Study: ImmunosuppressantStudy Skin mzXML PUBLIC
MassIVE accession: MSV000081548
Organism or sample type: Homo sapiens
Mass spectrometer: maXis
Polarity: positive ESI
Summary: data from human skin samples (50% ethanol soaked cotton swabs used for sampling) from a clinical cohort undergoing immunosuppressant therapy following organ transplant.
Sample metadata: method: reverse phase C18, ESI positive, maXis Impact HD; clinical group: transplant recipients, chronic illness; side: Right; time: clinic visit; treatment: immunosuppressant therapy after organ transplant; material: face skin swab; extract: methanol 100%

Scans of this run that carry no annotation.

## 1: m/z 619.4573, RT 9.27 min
619.4567 999
307.1900 442
617.4743 376
318.1717 243
317.1719 213
616.4567 183
308.1964 169
283.2639 137
361.2354 119
617.5754 105
343.2397 103
135.0773 102
319.1857 100
561.3065 88
333.2110 80
315.1721 78
195.9669 76
313.2130 76

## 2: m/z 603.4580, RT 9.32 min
347.2187 999
603.4565 216
348.2228 177
319.1893 110
317.1686 75
345.2022 42
293.1663 38
349.2288 37
601.4516 32
318.1823 30

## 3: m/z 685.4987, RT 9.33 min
401.2294 999
685.5007 462
402.2318 446
431.2774 154
317.1740 110
403.2410 99
683.4772 81
404.2386 78
355.0649 77
341.0197 68
345.2046 63
227.1234 62
399.2185 61
133.1019 60
429.2618 60
359.0252 57
617.4496 54
281.2452 53

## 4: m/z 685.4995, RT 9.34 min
401.2281 999
685.4952 606
402.2327 257
683.4827 238
317.1749 194
683.5580 171
399.2103 160
431.2820 160
682.5587 158
239.1245 141
153.0885 132
121.1030 126
683.4305 123
375.2212 117
205.1210 104
403.2407 100
401.1550 91
133.0869 87

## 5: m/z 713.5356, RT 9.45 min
401.2272 999
429.2597 921
431.2736 550
151.1120 367
403.2412 344
257.2381 312
711.5268 293
679.5507 257
119.0825 252
430.2581 238
432.2770 234
399.1980 225
307.2650 215
345.1995 215
402.2347 211
270.2468 197
183.1074 192
319.2560 192

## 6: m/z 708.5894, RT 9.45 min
255.2288 999
283.2617 614
269.2468 396
256.2325 288
705.5234 264
284.2648 161
706.5289 151
101.0692 128
195.0960 96
211.1287 96
257.2385 94
167.1043 90
221.1574 89
223.1293 82
305.2115 82
399.2035 80
263.1646 76
83.0472 73

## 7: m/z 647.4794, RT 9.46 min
647.4821 999
645.4712 304
361.2336 296
363.2066 220
362.2391 142
281.2455 117
321.1644 86
329.1531 71
151.1093 70
309.2800 70
363.2396 70
310.2770 68
436.1720 67
101.0726 64
644.4803 61
255.1463 59
317.1649 58
338.1952 58

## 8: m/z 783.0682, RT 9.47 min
173.1553 999
487.3324 719
371.2344 711
117.0903 686
233.1785 542
361.2113 533
780.5651 500
174.1539 474
207.0961 423
443.2772 415
491.3412 406
231.1989 398
429.2899 381
637.6854 381
255.2343 372
151.1081 364
487.2320 364
527.3427 364

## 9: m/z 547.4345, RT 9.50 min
263.1623 999
547.4342 215
264.1654 172
111.0801 50
265.1676 40
298.3468 37
101.0718 35
81.0688 34
263.3011 34
545.3606 32
107.0883 31
123.0856 31
109.1017 30
247.0194 30

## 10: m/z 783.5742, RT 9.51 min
783.5695 999
233.1735 565
173.1546 540
117.0915 515
255.2330 459
781.5909 416
231.1941 360
175.1346 354
115.1135 341
319.2316 316
429.2721 316
211.0938 310
471.3039 298
497.3184 292
529.3062 292
443.2315 285
485.2915 285
207.1015 279

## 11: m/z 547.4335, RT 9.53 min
263.1623 999
547.4297 151
264.1649 132
265.1667 34

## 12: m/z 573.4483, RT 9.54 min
233.1142 999
263.1623 644
573.4496 434
291.1936 411
234.1176 181
292.1974 150
283.2583 127
124.0861 111
197.0779 111
287.1620 104
264.1632 100
391.2502 92
261.1456 83
367.2054 79
271.1331 75
289.1744 75
279.1100 73
263.9509 71

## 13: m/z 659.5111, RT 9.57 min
347.2215 999
345.2022 344
659.5034 254
348.2217 211
657.5066 178
309.2778 118
319.1892 111
361.2333 108
239.1220 85
362.2357 76
151.0780 73
321.1635 72
363.2141 72
373.1913 72
403.2344 72
291.1233 69
281.1359 62
195.1374 59

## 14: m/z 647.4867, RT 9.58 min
647.4875 999
645.4910 243
361.2393 212
317.1673 177
333.1985 113
363.2112 108
197.0787 104
361.1932 94
364.2236 87
345.2021 85
644.4906 72
318.1669 71
362.2393 64
645.6155 64
171.1202 62
275.1699 61
283.2808 61
324.0363 61

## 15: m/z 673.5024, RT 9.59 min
673.5037 999
333.1666 433
359.2257 223
671.4907 177
361.2369 162
335.1846 131
417.2603 125
603.5032 119
332.1522 112
431.2722 112
347.2149 110
362.1996 98
389.2288 96
391.2432 94
348.2221 87
307.2647 85
234.2375 83
345.2095 83

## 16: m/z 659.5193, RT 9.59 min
347.2194 999
659.5112 310
309.2770 234
345.2046 163
373.2328 149
319.1861 145
348.2235 131
657.5096 131
361.2294 122
264.0900 113
117.0922 108
250.1213 99
641.4343 92
291.2066 90
187.0666 83
363.1988 83
151.1175 80
205.0927 80

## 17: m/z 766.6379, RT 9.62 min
283.2624 999
255.2319 579
284.2670 224
269.2480 217
227.2003 119
766.6365 106
445.2903 102
263.1651 79
513.3321 71
133.0856 69
181.0859 67
256.2359 67
763.5725 67
763.5217 58
229.2166 57
305.1379 56
301.2078 55
461.2285 55

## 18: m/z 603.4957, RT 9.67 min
263.1624 999
261.1458 786
603.4937 339
601.4810 265
264.1661 191
262.1502 147
347.2180 146
309.2792 112
269.2511 63
255.2528 62
601.3837 52
161.1367 48
310.2830 48
375.1938 48
600.4626 44
319.1825 41
134.1000 40
282.2509 40

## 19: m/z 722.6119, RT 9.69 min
283.2638 999
255.2320 259
269.2486 247
256.2355 232
267.1595 149
359.2351 141
719.5608 137
720.4982 133
137.0951 114
720.5421 102
423.3147 100
658.7989 100
209.1174 96
251.1299 96
175.1127 86
251.1668 86
127.0708 82
85.0981 75

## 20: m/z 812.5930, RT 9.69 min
231.1936 999
117.0915 972
173.1519 945
157.1297 630
449.2859 612
215.1402 567
223.1306 567
175.1324 558
174.1552 522
485.2845 459
501.2844 459
414.9205 396
445.3051 396
165.1681 387
291.2086 387
507.4075 387
167.1087 378
272.2095 378

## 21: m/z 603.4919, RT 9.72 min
261.1441 999
263.1609 703
601.4807 320
262.1482 261
603.4965 202
275.1658 186
276.1609 152
264.1673 146
289.1794 141
262.1186 125
279.1189 117
179.1039 109
177.1292 104
99.0627 101
81.0720 99
163.1189 99
601.7032 99
535.4210 96

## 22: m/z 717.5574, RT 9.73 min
717.5566 999
431.2735 539
433.2901 487
715.5418 439
432.2869 228
402.2296 221
377.2309 181
714.5310 153
133.0889 135
433.2577 125
149.0928 120
434.2939 120
237.1148 115
403.2428 115
591.4931 105
101.0731 95
79.0549 93
267.1659 90

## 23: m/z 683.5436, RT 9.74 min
683.5425 999
431.2740 208
151.1136 177
175.1328 173
111.0791 139
207.1362 128
551.3231 125
327.2349 113
87.0435 102
496.2654 99
153.0895 94
311.2945 94
263.1632 91
345.2422 91
189.1252 89
496.3214 88
117.0930 85
255.1493 85

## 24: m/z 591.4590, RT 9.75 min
591.4577 999
310.3079 98
589.3872 87
589.4380 86
253.1441 68
588.4731 62
101.0750 57
172.1088 57
201.0260 56
233.1079 54
133.0824 53
317.1933 53
268.1962 51
296.3146 51
299.2872 51
121.0994 50
165.0734 50
283.1230 50

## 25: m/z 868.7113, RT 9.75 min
283.2619 999
284.2665 431
269.2430 182
255.2345 152
87.0460 146
270.2514 142
177.1111 136
868.6985 126
197.2295 110
227.1949 102
583.4247 92
235.1678 90
280.1586 88
85.1036 84
117.0923 84
865.6350 82
168.0909 80
209.1276 78

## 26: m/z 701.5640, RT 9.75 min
361.2353 999
701.5562 797
362.2394 356
401.2254 348
281.2469 318
631.4614 290
699.5109 285
699.9868 211
380.2235 159
402.2278 159
109.1006 148
167.1038 142
347.2177 140
237.1141 131
699.4581 126
387.2183 123
417.2927 123
128.0582 120

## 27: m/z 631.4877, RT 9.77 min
347.2228 999
631.4868 581
348.2226 321
233.0761 302
345.2418 300
319.1894 226
629.5094 210
629.4731 200
283.2591 184
234.0792 179
317.1783 160
269.2489 126
284.2689 124
318.1814 110
265.1365 108
346.2455 105
270.2696 103
345.1858 100

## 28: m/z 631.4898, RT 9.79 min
347.2205 999
631.4858 322
255.2337 207
233.0792 184
348.2234 184
283.2650 145
109.1008 87
561.4518 83
306.1750 80
345.2414 80
269.2433 73
183.0924 66
562.4512 64
123.0411 63
293.1639 63
629.5505 63
349.2220 61
193.1235 60

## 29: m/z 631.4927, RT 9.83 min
347.2213 999
348.2219 236
631.4902 234
255.2324 142
319.1872 136
283.2640 113
629.5039 107
412.3675 74
629.4667 66
345.2423 65
413.3764 60
241.2110 57
311.2922 52
87.0439 50
317.1697 48
383.2023 47
629.3709 47
213.1128 45

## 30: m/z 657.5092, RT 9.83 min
317.1742 999
657.5093 507
347.2208 389
361.2347 245
318.1755 233
345.2086 146
348.2229 118
654.5364 118
123.1172 112
587.4678 106
177.0896 104
655.5638 102
309.2693 100
373.2395 90
221.1529 88
139.1536 80
315.1638 80
216.9235 78

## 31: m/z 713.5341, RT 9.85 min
401.2306 999
713.5323 453
402.2354 258
431.2762 198
711.5734 91
151.1137 75
363.2522 61
432.2888 56
711.5210 55
399.2175 54
181.0815 51
429.2661 51
401.1740 49
149.0963 48
345.2415 45
397.3131 45
430.2750 45
125.0870 43

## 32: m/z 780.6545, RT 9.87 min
283.2648 999
284.2656 306
311.2947 246
269.2495 196
255.2289 164
312.2955 155
778.5826 147
297.2797 138
443.2435 138
780.6514 138
256.2417 121
218.9255 119
777.6046 117
177.1125 108
285.2687 99
329.1566 97
244.1644 95
117.0899 82

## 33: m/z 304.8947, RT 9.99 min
226.8954 999
172.8627 600
208.8846 464
190.8717 459
225.8961 394
215.8999 304
171.8649 224
224.8980 214
202.8715 208
235.9106 208
179.8826 202
258.8866 190
147.8576 184
254.8881 176
145.8602 170
245.8682 166
189.8741 164
183.8773 156
